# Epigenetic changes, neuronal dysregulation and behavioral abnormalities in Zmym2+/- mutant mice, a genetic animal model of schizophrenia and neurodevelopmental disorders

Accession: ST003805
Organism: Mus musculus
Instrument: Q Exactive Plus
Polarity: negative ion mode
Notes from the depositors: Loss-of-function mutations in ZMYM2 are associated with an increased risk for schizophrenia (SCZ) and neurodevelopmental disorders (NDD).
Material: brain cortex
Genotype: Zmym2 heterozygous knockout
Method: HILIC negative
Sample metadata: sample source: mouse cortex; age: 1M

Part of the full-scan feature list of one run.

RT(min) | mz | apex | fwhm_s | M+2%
1.06 | 324.292 | 5.7e5 | 3 | -
1.06 | 277.123 | 3.0e5 | 13 | -
1.06 | 563.354 | 2.0e5 | 4 | -
1.06 | 384.313 | 1.9e5 | 7 | -
1.06 | 461.292 | 1.8e5 | 6 | -
1.06 | 296.260 | 1.3e5 | 5 | -
1.07 | 97.988 | 8.8e5 | 9 | -
1.07 | 95.997 | 3.3e5 | 5 | -
1.08 | 108.996 | 1.3e6 | 2 | -
1.08 | 123.012 | 3.7e5 | 1 | -
1.09 | 73.030 | 2.8e5 | 3 | -
1.09 | 208.069 | 2.3e5 | 53 | -
1.10 | 221.155 | 4.6e5 | 12 | -
1.11 | 293.176 | 7.7e5 | 15 | -
1.11 | 123.057 | 2.7e5 | 12 | -
1.11 | 433.297 | 1.7e5 | 11 | -
1.11 | 176.043 | 8.6e5 | 59 | -
1.11 | 119.017 | 8.0e5 | 3 | -
1.11 | 193.054 | 4.6e5 | 55 | -
1.11 | 242.177 | 3.9e5 | 16 | -
1.11 | 236.106 | 3.2e5 | 14 | -
1.11 | 73.030 | 2.3e5 | 1 | -
1.11 | 228.161 | 1.3e5 | 13 | -
1.12 | 405.229 | 2.8e5 | 10 | -
1.12 | 202.055 | 1.3e5 | 53 | -
1.13 | 76.970 | 1.3e6 | 1 | -
1.13 | 177.047 | 1.5e5 | 52 | -
1.14 | 97.988 | 8.4e5 | 1 | -
1.14 | 174.059 | 1.7e5 | 17 | -
1.14 | 108.996 | 1.1e6 | 2 | -
1.15 | 73.030 | 2.7e5 | 2 | -
1.15 | 97.988 | 8.7e5 | 1 | -
1.15 | 129.061 | 6.1e5 | 1 | -
1.18 | 127.004 | 2.0e5 | 2 | -
1.18 | 97.988 | 9.1e5 | 2 | -
1.18 | 115.004 | 5.8e5 | 2 | -
1.18 | 125.036 | 1.5e5 | 2 | -
1.19 | 130.087 | 1.7e5 | 23 | -
1.19 | 129.020 | 7.7e5 | 2 | -
1.20 | 94.981 | 5.3e5 | 2 | -
1.20 | 144.046 | 3.2e5 | 9 | -
1.21 | 130.064 | 6.9e5 | 2 | -
1.21 | 98.025 | 1.3e5 | 30 | -
1.22 | 72.993 | 1.4e5 | 2 | -
1.22 | 108.996 | 8.0e5 | 3 | -
1.22 | 94.981 | 5.5e5 | 1 | -
1.22 | 146.018 | 2.1e5 | 15 | -
1.23 | 129.020 | 1.5e6 | 2 | -
1.23 | 130.064 | 1.0e6 | 1 | -
1.23 | 97.988 | 8.8e5 | 4 | -
1.23 | 115.004 | 1.2e6 | 4 | -
1.23 | 128.055 | 7.7e5 | 3 | -
1.23 | 111.009 | 5.6e5 | 3 | -
1.23 | 127.004 | 3.2e5 | 3 | -
1.23 | 75.009 | 2.4e5 | 3 | -
1.24 | 73.030 | 3.3e5 | 6 | -
1.24 | 130.064 | 1.2e6 | 1 | -
1.24 | 94.981 | 5.1e5 | 4 | -
1.24 | 121.041 | 1.7e5 | 15 | -
1.25 | 75.009 | 2.9e5 | 1 | -
1.26 | 125.036 | 4.4e5 | 4 | -
1.26 | 165.056 | 3.2e5 | 11 | -
1.26 | 72.993 | 1.9e5 | 2 | -
1.26 | 101.024 | 3.9e5 | 4 | -
1.27 | 130.064 | 1.4e6 | 2 | -
1.27 | 133.051 | 1.9e5 | 14 | -
1.28 | 73.030 | 3.3e5 | 2 | -
1.28 | 125.036 | 4.1e5 | 2 | -
1.28 | 72.993 | 2.2e5 | 2 | -
1.28 | 128.055 | 8.9e5 | 6 | -
1.28 | 97.988 | 8.8e5 | 2 | -
1.28 | 71.014 | 8.1e5 | 6 | -
1.28 | 173.009 | 3.1e5 | 16 | -
1.29 | 115.004 | 1.2e6 | 4 | -
1.29 | 143.035 | 1.7e5 | 18 | -
1.29 | 76.970 | 1.4e6 | 4 | -
1.29 | 87.009 | 6.1e5 | 14 | -
1.29 | 95.997 | 3.1e5 | 10 | -
1.29 | 142.999 | 3.0e5 | 17 | -
1.29 | 133.014 | 1.8e5 | 14 | -
1.30 | 127.004 | 3.4e5 | 11 | -
1.30 | 111.009 | 7.2e5 | 4 | -
1.30 | 150.032 | 1.8e5 | 13 | -
1.31 | 75.009 | 3.3e5 | 6 | -
1.31 | 175.026 | 1.3e5 | 15 | -
1.31 | 112.052 | 1.1e6 | 2 | -
1.31 | 99.009 | 1.1e6 | 8 | -
1.31 | 205.036 | 4.7e5 | 16 | -
1.32 | 83.014 | 5.8e5 | 18 | -
1.32 | 125.036 | 4.0e5 | 2 | -
1.32 | 73.030 | 3.8e5 | 7 | -
1.32 | 100.934 | 3.0e5 | 4 | -
1.32 | 130.058 | 1.9e5 | 13 | -
1.32 | 111.009 | 7.4e5 | 2 | -
1.32 | 95.997 | 3.2e5 | 3 | -
1.34 | 112.052 | 1.3e6 | 2 | -
1.35 | 130.064 | 1.1e6 | 5 | -
1.35 | 97.988 | 8.4e5 | 2 | -
1.36 | 99.009 | 9.5e5 | 4 | -
1.36 | 89.024 | 7.8e5 | 2 | -
1.36 | 128.055 | 7.3e5 | 2 | -
1.36 | 85.030 | 6.1e5 | 9 | -
1.37 | 112.052 | 1.4e6 | 3 | -
1.37 | 111.009 | 6.4e5 | 3 | -
1.38 | 75.009 | 2.7e5 | 2 | -
1.38 | 246.941 | 1.6e5 | 14 | -
1.38 | 128.055 | 6.6e5 | 1 | -
1.38 | 101.024 | 5.5e5 | 7 | -
1.38 | 602.348 | 3.1e5 | 37 | -
1.39 | 76.970 | 1.5e6 | 4 | -
1.39 | 146.966 | 6.2e5 | 13 | -
1.40 | 232.925 | 4.6e5 | 18 | -
1.41 | 89.024 | 8.7e5 | 4 | -
1.41 | 582.380 | 5.5e5 | 38 | -
1.41 | 95.997 | 3.0e5 | 4 | -
1.41 | 75.009 | 2.6e5 | 2 | -
1.42 | 71.014 | 1.0e6 | 4 | -
1.42 | 108.996 | 9.5e5 | 20 | -
1.42 | 115.004 | 8.7e5 | 3 | -
1.42 | 97.988 | 8.5e5 | 1 | -
1.42 | 94.981 | 5.9e5 | 5 | -
1.42 | 101.024 | 5.7e5 | 2 | -
1.42 | 73.030 | 3.4e5 | 2 | -
1.42 | 123.012 | 2.9e5 | 7 | -
1.42 | 113.025 | 4.1e5 | 2 | -
1.43 | 580.363 | 9.8e5 | 39 | -
1.43 | 506.326 | 1.4e5 | 34 | -
1.43 | 626.349 | 2.2e5 | 37 | -
1.44 | 112.052 | 1.6e6 | 4 | -
1.44 | 89.024 | 9.7e5 | 2 | -
1.44 | 75.009 | 2.2e5 | 4 | -
1.45 | 73.030 | 3.4e5 | 3 | -
1.45 | 95.997 | 3.0e5 | 3 | -
1.46 | 113.025 | 4.7e5 | 1 | -
1.47 | 76.970 | 1.2e6 | 2 | -
1.47 | 227.068 | 7.8e5 | 17 | -
1.47 | 85.030 | 6.8e5 | 4 | -
1.47 | 184.062 | 1.6e5 | 17 | -
1.47 | 71.014 | 9.9e5 | 1 | -
1.47 | 97.988 | 8.4e5 | 3 | -
1.47 | 94.981 | 5.2e5 | 3 | -
1.47 | 296.083 | 1.6e5 | 17 | -
1.49 | 131.035 | 1.3e5 | 5 | -
1.49 | 72.993 | 1.3e5 | 3 | -
1.50 | 89.024 | 9.7e5 | 1 | -
1.50 | 94.981 | 5.1e5 | 2 | -
1.50 | 90.986 | 4.8e5 | 2 | -
1.50 | 100.934 | 2.7e5 | 6 | -
1.50 | 135.066 | 1.3e5 | 6 | -
1.50 | 95.997 | 3.0e5 | 3 | -
1.51 | 110.025 | 8.5e5 | 2 | -
1.51 | 245.078 | 5.6e5 | 18 | -
1.51 | 123.057 | 2.0e5 | 13 | -
1.52 | 89.024 | 1.1e6 | 2 | -
1.52 | 73.030 | 3.5e5 | 2 | -
1.52 | 75.009 | 1.7e5 | 3 | -
1.52 | 603.351 | 1.3e5 | 33 | -
1.52 | 97.988 | 8.4e5 | 7 | -
1.53 | 76.970 | 1.3e6 | 5 | -
1.53 | 94.981 | 5.1e5 | 3 | -
1.53 | 95.997 | 2.9e5 | 3 | -
1.54 | 113.024 | 6.5e5 | 3 | -
1.54 | 111.009 | 2.3e5 | 7 | -
1.55 | 193.072 | 3.9e5 | 14 | -
1.55 | 73.030 | 3.7e5 | 2 | -
1.55 | 581.367 | 3.2e5 | 38 | -
1.55 | 111.133 | 1.5e5 | 14 | -
1.55 | 111.028 | 1.6e5 | 2 | -
1.57 | 112.023 | 1.4e6 | 1 | -
1.57 | 71.014 | 9.4e5 | 4 | -
1.57 | 101.024 | 6.6e5 | 6 | -
1.57 | 73.030 | 3.3e5 | 3 | -
1.57 | 123.057 | 2.4e5 | 7 | -
1.57 | 75.009 | 1.8e5 | 1 | -
1.59 | 89.024 | 1.2e6 | 4 | -
1.59 | 71.014 | 1.0e6 | 1 | -
1.59 | 100.934 | 2.9e5 | 3 | -
1.59 | 76.970 | 1.3e6 | 4 | -
1.59 | 97.988 | 8.2e5 | 2 | -
1.59 | 94.981 | 5.2e5 | 3 | -
1.59 | 95.997 | 3.4e5 | 4 | -
1.60 | 112.017 | 2.8e5 | 6 | -
1.60 | 130.087 | 1.6e5 | 23 | -
1.60 | 116.929 | 1.3e5 | 28 | -
1.62 | 130.944 | 1.5e5 | 5 | -
1.62 | 129.019 | 4.9e5 | 2 | -
1.62 | 149.046 | 2.8e5 | 13 | -
1.63 | 97.988 | 8.5e5 | 3 | -
1.64 | 73.030 | 3.5e5 | 4 | -
1.64 | 111.009 | 1.6e5 | 9 | -
1.64 | 89.024 | 1.5e6 | 9 | -
1.64 | 71.014 | 1.1e6 | 1 | -
1.64 | 101.024 | 8.8e5 | 4 | -
1.64 | 85.030 | 5.5e5 | 2 | -
1.64 | 124.052 | 1.9e5 | 6 | -
1.65 | 76.970 | 1.3e6 | 2 | -
1.65 | 129.019 | 4.3e5 | 2 | -
1.65 | 122.025 | 2.8e5 | 5 | -
1.66 | 147.030 | 5.0e5 | 19 | -
1.66 | 101.024 | 9.7e5 | 3 | -
